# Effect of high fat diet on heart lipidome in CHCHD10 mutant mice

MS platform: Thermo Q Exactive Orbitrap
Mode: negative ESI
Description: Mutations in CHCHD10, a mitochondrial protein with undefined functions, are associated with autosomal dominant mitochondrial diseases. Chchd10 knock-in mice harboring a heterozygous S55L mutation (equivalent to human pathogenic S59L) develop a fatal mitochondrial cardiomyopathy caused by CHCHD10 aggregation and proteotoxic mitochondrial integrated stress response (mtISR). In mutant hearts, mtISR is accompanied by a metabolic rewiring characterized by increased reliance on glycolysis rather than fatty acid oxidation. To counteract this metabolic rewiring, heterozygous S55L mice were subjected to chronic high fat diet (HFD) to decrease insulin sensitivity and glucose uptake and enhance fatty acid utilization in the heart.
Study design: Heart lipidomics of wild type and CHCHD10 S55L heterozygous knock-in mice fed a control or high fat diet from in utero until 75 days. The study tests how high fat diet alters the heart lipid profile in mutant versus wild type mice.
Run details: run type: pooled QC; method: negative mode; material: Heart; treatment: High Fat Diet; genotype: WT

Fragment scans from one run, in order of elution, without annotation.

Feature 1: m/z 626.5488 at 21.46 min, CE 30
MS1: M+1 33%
++++ (above 60% of base peak):
61.9880
+ (below 5%):
63.4448; 91.8071; 95.5307; 115.0374; 128.0753

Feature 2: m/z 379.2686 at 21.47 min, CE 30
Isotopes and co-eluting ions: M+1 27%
++++ (above 60% of base peak):
311.1685
++ (5-25%):
54.6798; 91.8072; 97.5899; 103.2969; 118.6100; 174.9559; 188.7104; 246.6620; 333.2590

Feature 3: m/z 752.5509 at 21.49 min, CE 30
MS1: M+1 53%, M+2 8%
++++ (above 60% of base peak):
115.9206
+++ (25-60%):
158.9752
+ (below 5%):
88.1159; 91.9632; 113.0131; 188.9937; 190.8101; 314.3357; 473.5113

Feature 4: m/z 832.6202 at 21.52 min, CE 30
++++ (above 60% of base peak):
78.9590; 168.0428; 772.6465
+++ (25-60%):
281.2486; 303.2320; 771.6399
++ (5-25%):
169.0460; 283.2637
+ (below 5%):
186.0767; 721.9821

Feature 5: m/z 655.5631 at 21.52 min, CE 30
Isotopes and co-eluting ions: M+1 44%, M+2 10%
++++ (above 60% of base peak):
61.9880

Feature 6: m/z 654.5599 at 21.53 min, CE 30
++++ (above 60% of base peak):
61.9880
+ (below 5%):
315.2408; 519.9617

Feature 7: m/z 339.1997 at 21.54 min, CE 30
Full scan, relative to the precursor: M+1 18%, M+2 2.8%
++++ (above 60% of base peak):
339.1998
++ (5-25%):
183.0119
+ (below 5%):
265.2229; 301.0711

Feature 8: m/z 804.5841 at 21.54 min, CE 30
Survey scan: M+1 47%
++++ (above 60% of base peak):
115.9206
+++ (25-60%):
158.9754
++ (5-25%):
281.2487; 329.2474
+ (below 5%):
77.9186; 344.6981; 378.6906; 460.3765; 632.9020

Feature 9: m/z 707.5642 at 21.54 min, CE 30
++++ (above 60% of base peak):
61.9880
++ (5-25%):
112.9855
+ (below 5%):
68.9956; 91.8058

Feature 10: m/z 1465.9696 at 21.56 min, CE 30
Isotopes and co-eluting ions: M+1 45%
++++ (above 60% of base peak):
152.9957; 279.2330
+++ (25-60%):
189.9910; 193.2028; 377.2407; 794.9730

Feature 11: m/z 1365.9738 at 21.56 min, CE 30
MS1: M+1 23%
++++ (above 60% of base peak):
55.9317; 57.9244; 87.1144; 126.9456; 506.7890; 508.2130

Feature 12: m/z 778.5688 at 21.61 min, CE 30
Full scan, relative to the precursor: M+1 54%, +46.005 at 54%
++++ (above 60% of base peak):
115.9207
+++ (25-60%):
158.9753
++ (5-25%):
303.2363; 331.2634
+ (below 5%):
100.9340; 159.0151; 159.8943; 191.0055; 608.9273

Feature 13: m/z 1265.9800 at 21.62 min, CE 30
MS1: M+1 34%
++++ (above 60% of base peak):
306.2949; 316.1866; 331.3459; 451.0020; 538.6568; 543.6107; 678.7028

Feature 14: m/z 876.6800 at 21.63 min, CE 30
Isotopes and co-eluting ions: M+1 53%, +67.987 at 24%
++++ (above 60% of base peak):
61.9880
++ (5-25%):
78.9588; 168.0434; 799.6621
+ (below 5%):
109.9126; 149.0877

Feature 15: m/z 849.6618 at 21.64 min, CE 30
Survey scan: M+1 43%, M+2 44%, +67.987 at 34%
++++ (above 60% of base peak):
78.9589; 168.0430; 799.6719
++ (5-25%):
61.9880; 789.6689
+ (below 5%):
84.9079; 94.8839; 160.1954; 328.9173; 380.7820

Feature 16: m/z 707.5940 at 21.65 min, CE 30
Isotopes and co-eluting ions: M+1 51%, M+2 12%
++++ (above 60% of base peak):
61.9880
++ (5-25%):
112.9855
+ (below 5%):
68.9955

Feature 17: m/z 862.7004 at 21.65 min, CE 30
++++ (above 60% of base peak):
78.9590; 168.0430; 255.2328; 802.6760
+++ (25-60%):
311.2940; 339.3273; 801.6801
++ (5-25%):
169.0465; 170.0474; 283.2649

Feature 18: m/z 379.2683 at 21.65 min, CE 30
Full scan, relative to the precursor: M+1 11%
++++ (above 60% of base peak):
311.1682
++ (5-25%):
87.0837; 165.1752; 165.8834; 224.0425; 260.3072; 333.2616

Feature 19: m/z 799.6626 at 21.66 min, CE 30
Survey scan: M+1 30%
++++ (above 60% of base peak):
78.9589; 168.0430; 799.6722
++ (5-25%):
283.2643; 369.6721

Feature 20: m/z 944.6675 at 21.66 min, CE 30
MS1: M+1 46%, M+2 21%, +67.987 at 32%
++++ (above 60% of base peak):
61.9880
+++ (25-60%):
129.9757
+ (below 5%):
64.9931; 123.0348; 168.0425; 325.1859; 433.3383

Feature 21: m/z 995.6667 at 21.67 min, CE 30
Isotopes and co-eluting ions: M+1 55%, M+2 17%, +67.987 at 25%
++++ (above 60% of base peak):
112.9856
++ (5-25%):
799.6614
+ (below 5%):
374.1209; 389.4271; 394.4417

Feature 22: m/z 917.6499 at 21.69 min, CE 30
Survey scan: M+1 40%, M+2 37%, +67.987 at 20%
++++ (above 60% of base peak):
102.9567
++ (5-25%):
75.0454; 78.0631; 78.9589; 88.0275; 152.1337; 250.0195; 303.9052

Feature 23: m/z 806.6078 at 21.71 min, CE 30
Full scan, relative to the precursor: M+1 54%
++++ (above 60% of base peak):
303.2320
+++ (25-60%):
186.0771; 331.2644
++ (5-25%):
86.0812; 95.8881; 163.8107; 226.8565; 354.6622; 520.3773; 614.2438

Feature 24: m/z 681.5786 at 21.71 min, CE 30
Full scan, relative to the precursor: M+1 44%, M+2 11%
++++ (above 60% of base peak):
61.9880

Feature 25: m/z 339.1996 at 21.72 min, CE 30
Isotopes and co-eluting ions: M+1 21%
++++ (above 60% of base peak):
339.1996
++ (5-25%):
183.0126
+ (below 5%):
56.8900; 105.9368; 250.9904; 278.7517; 330.7147

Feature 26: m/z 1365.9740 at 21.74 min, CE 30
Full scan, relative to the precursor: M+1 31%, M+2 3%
++++ (above 60% of base peak):
58.0175; 168.1539; 447.0114; 727.6245; 757.6937; 810.0619; 1120.4275; 1290.9219

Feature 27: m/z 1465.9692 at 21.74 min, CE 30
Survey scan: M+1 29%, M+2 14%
++++ (above 60% of base peak):
73.9436; 214.8119; 299.0445; 312.7759; 365.6794; 374.8897; 450.2472; 551.0276; 609.4008; 959.8463

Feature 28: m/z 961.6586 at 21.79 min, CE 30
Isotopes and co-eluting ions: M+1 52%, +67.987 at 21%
++++ (above 60% of base peak):
61.9881; 146.9662
++ (5-25%):
71.8913; 278.8572; 391.0699; 608.1472; 636.8423

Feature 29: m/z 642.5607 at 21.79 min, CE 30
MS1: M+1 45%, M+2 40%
++++ (above 60% of base peak):
129.8838; 141.0816; 471.8803; 542.0114

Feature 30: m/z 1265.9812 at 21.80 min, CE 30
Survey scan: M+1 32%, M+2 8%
++++ (above 60% of base peak):
77.0768; 108.9968; 122.8548; 129.9062; 156.9510; 533.6668; 872.6811; 919.7584

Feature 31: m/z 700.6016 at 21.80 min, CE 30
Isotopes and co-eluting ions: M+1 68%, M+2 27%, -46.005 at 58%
++++ (above 60% of base peak):
57.0031; 61.9881; 132.0827; 141.8859; 164.1221; 304.8139; 427.8918; 652.6887

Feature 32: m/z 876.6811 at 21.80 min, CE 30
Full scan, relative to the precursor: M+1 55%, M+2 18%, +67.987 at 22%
++++ (above 60% of base peak):
61.9880
++ (5-25%):
78.9588; 168.0430; 799.6628
+ (below 5%):
74.9801; 79.9393; 178.0245; 614.3391; 787.1869; 876.6796

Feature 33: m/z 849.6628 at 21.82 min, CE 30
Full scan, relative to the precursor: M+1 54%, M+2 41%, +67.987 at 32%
++++ (above 60% of base peak):
78.9590; 168.0432; 799.6694
++ (5-25%):
61.9878; 398.2804; 746.4510
+ (below 5%):
117.1294; 142.8430; 176.9092; 212.7755

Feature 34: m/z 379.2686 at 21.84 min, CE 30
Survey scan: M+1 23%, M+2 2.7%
++++ (above 60% of base peak):
311.1685
++ (5-25%):
107.0762; 109.1426; 136.9930; 174.9565; 205.7890; 333.2615

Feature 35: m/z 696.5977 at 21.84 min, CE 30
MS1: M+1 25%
++++ (above 60% of base peak):
61.9880
+ (below 5%):
118.9030; 145.0636; 164.8268; 168.0250; 325.6570

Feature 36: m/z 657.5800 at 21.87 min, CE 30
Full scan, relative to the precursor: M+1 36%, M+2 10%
++++ (above 60% of base peak):
61.9880
++ (5-25%):
91.8062
+ (below 5%):
50.4931; 75.3044; 102.5322; 116.1238; 163.7307; 184.7106; 193.6457; 356.0685

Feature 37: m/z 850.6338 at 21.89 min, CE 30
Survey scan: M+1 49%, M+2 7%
++++ (above 60% of base peak):
303.2338; 367.3578
+++ (25-60%):
78.9590; 168.0428; 800.6663
++ (5-25%):
61.9880; 64.9877; 259.2419; 650.1287; 673.8463

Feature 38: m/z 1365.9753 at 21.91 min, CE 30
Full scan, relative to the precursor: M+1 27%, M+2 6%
++++ (above 60% of base peak):
74.0092; 121.8562; 124.9839; 136.1120; 723.4493; 749.5630; 777.9910; 966.3429

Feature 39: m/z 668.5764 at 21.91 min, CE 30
++++ (above 60% of base peak):
61.9880
+ (below 5%):
64.9947; 444.9001; 641.1743

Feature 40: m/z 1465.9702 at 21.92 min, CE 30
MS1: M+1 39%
++++ (above 60% of base peak):
50.9770; 70.8961; 87.0495; 169.8707; 545.1973; 567.4144; 582.3080; 763.5020; 875.9192; 1420.4490

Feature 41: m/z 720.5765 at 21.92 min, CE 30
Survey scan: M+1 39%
++++ (above 60% of base peak):
112.9856
+++ (25-60%):
68.9955
+ (below 5%):
189.8606; 266.0438; 352.1678; 547.0167; 551.9160

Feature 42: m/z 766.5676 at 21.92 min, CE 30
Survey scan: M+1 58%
++++ (above 60% of base peak):
115.9206
+++ (25-60%):
158.9754
++ (5-25%):
283.2643; 303.2329
+ (below 5%):
100.9333; 125.0973; 341.0908; 357.3546; 371.6613; 748.8586

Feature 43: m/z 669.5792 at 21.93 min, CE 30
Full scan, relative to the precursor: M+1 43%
++++ (above 60% of base peak):
61.9880

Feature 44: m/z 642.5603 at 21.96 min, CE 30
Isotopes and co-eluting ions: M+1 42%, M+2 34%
++++ (above 60% of base peak):
86.9879; 149.1062; 275.2562; 412.1227

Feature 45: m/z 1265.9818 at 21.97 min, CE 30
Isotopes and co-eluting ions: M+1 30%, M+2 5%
++++ (above 60% of base peak):
83.0040; 91.8090; 92.5686; 198.3700; 209.6875; 300.4271; 625.7153
+++ (25-60%):
79.3681; 93.6274; 99.8114

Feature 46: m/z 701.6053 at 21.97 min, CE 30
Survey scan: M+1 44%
++++ (above 60% of base peak):
61.9880
+ (below 5%):
100.0588; 136.0331; 138.8656

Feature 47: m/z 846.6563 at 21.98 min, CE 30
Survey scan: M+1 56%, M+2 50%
++++ (above 60% of base peak):
78.9591; 786.6516
+++ (25-60%):
168.0432
++ (5-25%):
50.0701; 94.0434; 212.0908; 280.3231; 542.0366

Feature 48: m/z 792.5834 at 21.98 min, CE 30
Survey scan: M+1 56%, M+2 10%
++++ (above 60% of base peak):
115.9206
+++ (25-60%):
158.9756
++ (5-25%):
125.0972; 283.2632
+ (below 5%):
100.9341; 282.0980; 307.7802; 448.8893; 548.8140; 657.1541

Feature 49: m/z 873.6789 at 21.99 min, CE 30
++++ (above 60% of base peak):
61.9880; 168.0430
+++ (25-60%):
78.9590; 813.6858
+ (below 5%):
64.9729; 89.9790; 132.0901; 367.3581

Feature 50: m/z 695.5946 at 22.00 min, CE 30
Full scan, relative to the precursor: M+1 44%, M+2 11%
++++ (above 60% of base peak):
61.9880
+ (below 5%):
482.9054

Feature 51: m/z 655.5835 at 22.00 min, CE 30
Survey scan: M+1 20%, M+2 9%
++++ (above 60% of base peak):
61.9880
+ (below 5%):
609.5899

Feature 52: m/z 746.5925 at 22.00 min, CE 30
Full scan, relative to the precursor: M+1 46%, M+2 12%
++++ (above 60% of base peak):
112.9856
+++ (25-60%):
68.9956
++ (5-25%):
110.0842
+ (below 5%):
511.9627

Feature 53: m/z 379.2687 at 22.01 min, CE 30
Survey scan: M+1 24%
++++ (above 60% of base peak):
311.1685
++ (5-25%):
58.0121; 68.0186; 159.1428; 164.9356; 213.2263; 333.2624

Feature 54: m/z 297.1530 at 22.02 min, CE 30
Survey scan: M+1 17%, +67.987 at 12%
++++ (above 60% of base peak):
297.1527
++ (5-25%):
183.0119
+ (below 5%):
122.8989

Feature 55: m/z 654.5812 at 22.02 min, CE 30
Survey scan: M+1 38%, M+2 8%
++++ (above 60% of base peak):
61.9880

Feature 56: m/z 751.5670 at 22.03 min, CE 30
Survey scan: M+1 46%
++++ (above 60% of base peak):
115.9205
+++ (25-60%):
158.9755
+ (below 5%):
110.8537; 110.8628; 116.9286; 135.0987; 401.9614

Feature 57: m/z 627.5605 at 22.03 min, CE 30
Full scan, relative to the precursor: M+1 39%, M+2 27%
++++ (above 60% of base peak):
61.9879
+++ (25-60%):
53.9611; 444.0307; 540.2452

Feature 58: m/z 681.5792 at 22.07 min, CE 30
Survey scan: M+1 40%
++++ (above 60% of base peak):
61.9880
+ (below 5%):
58.5289; 71.2519; 88.0659; 114.7219; 212.8937; 293.4504

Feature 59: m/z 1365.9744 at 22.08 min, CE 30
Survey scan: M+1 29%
++++ (above 60% of base peak):
181.0447; 308.9670; 622.2391; 674.2087; 719.6832; 934.4843; 1115.4065; 1279.9889
+++ (25-60%):
56.9046

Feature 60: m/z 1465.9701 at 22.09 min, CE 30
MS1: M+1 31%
++++ (above 60% of base peak):
101.0667; 217.2237; 471.1466; 472.2517; 1055.7865
